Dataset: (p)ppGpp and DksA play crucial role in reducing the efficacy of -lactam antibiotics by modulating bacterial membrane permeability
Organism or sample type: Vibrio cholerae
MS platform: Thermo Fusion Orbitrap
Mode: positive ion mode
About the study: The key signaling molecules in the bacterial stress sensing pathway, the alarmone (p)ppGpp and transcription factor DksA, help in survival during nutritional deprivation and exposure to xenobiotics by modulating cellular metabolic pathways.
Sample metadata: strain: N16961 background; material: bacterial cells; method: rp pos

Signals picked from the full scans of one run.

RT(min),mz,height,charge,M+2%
12.30,205.1224,6.1e3,-,-
12.30,315.1568,5.0e3,-,-
12.30,151.0056,4.5e3,-,-
12.33,262.9831,6.2e3,-,-
12.33,207.1356,4.8e3,-,-
12.36,213.0006,1.3e4,-,-
12.36,141.0910,1.1e4,-,-
12.36,217.1071,8.6e3,-,-
12.36,185.0805,5.1e3,-,-
12.36,154.0372,4.5e3,-,-
12.39,173.0786,7.3e3,-,-
12.39,171.1014,7.0e3,-,-
12.39,128.1071,5.5e3,-,-
12.39,167.0685,4.5e3,-,-
12.44,135.0233,3.0e4,-,-
12.44,136.9896,2.1e4,-,-
12.44,137.0592,6.9e3,-,-
12.44,469.0992,6.4e3,-,-
12.44,387.0964,4.5e3,-,-
12.47,172.9788,1.2e4,-,-
12.47,241.2050,1.0e4,-,-
12.47,234.9462,8.3e3,-,-
12.47,231.0112,5.9e3,-,-
12.47,151.0068,5.4e3,-,-
12.47,251.2007,4.0e3,-,-
12.50,107.0285,7.6e3,-,-
12.50,164.1363,5.6e3,-,-
12.50,318.1445,4.1e3,-,-
12.50,393.2862,4.0e3,-,-
12.53,129.0545,5.8e3,-,-
12.53,159.1380,4.0e3,-,-
12.56,149.9974,1.7e4,-,-
12.56,217.0319,1.0e4,-,-
12.56,243.2319,5.7e3,-,-
12.56,158.0029,4.7e3,-,-
12.56,274.9387,4.6e3,-,-
12.56,313.1987,4.5e3,-,-
12.59,478.1464,8.3e3,-,-
12.59,307.1123,7.4e3,-,-
12.59,141.0659,7.1e3,-,-
12.59,175.9852,5.8e3,-,-
12.59,280.0968,5.7e3,-,-
12.59,115.0376,4.1e3,-,-
12.62,174.0761,5.2e3,-,-
12.62,197.1172,4.9e3,-,-
12.65,150.0059,1.4e4,-,-
12.65,104.0707,5.5e3,-,-
12.65,141.0547,4.8e3,-,-
12.65,139.0503,4.6e3,-,-
12.65,352.2823,4.6e3,-,-
12.65,239.2370,4.1e3,-,-
12.68,159.1128,6.3e3,-,-
12.68,173.0808,5.8e3,-,-
12.68,216.1288,5.8e3,-,-
12.68,175.0965,3.7e3,-,-
12.71,165.0910,1.2e4,-,-
12.71,151.0753,7.5e3,-,-
12.71,479.1433,6.9e3,-,-
12.71,165.1274,6.8e3,-,-
12.71,133.9588,6.2e3,-,-
12.71,213.1485,6.2e3,-,-
12.71,179.1063,4.5e3,-,-
12.71,143.9591,3.8e3,-,-
12.74,167.1067,1.9e4,-,-
12.77,128.1152,5.4e3,-,-
12.77,129.0660,4.8e3,-,-
12.77,117.0741,4.5e3,-,-
12.80,597.6782,5.0e3,-,-
12.83,128.1071,6.3e3,-,-
12.83,270.2146,4.8e3,-,-
12.83,100.0395,4.1e3,-,-
12.83,314.2772,4.1e3,-,-
12.83,301.2373,3.9e3,-,-
12.83,217.1435,3.6e3,-,-
12.86,141.0910,1.6e4,-,-
12.86,165.0910,1.4e4,-,-
12.86,129.0544,7.3e3,-,-
12.86,115.0380,6.1e3,-,-
12.86,178.0356,6.0e3,-,-
12.86,594.1582,5.7e3,-,-
12.86,137.0597,5.5e3,-,-
12.86,225.1483,4.6e3,-,-
12.86,220.1778,4.1e3,-,-
12.89,203.1278,5.5e3,-,-
12.89,297.2789,4.4e3,-,-
12.89,265.2163,4.4e3,-,-
12.92,183.1016,1.0e4,-,-
12.92,267.1957,6.2e3,-,-
12.92,195.1005,5.5e3,-,-
12.92,144.1020,5.1e3,-,-
12.95,201.1122,5.0e3,-,-
12.95,218.1833,4.8e3,-,-
12.95,289.2375,4.0e3,-,-
12.98,226.1591,5.5e3,-,-
12.98,251.2370,4.6e3,-,-
12.98,174.0761,4.0e3,-,-
13.01,129.0546,6.4e3,-,-
13.01,250.2014,5.7e3,-,-
13.01,152.0165,5.4e3,-,-
13.04,148.9758,3.6e4,-,-
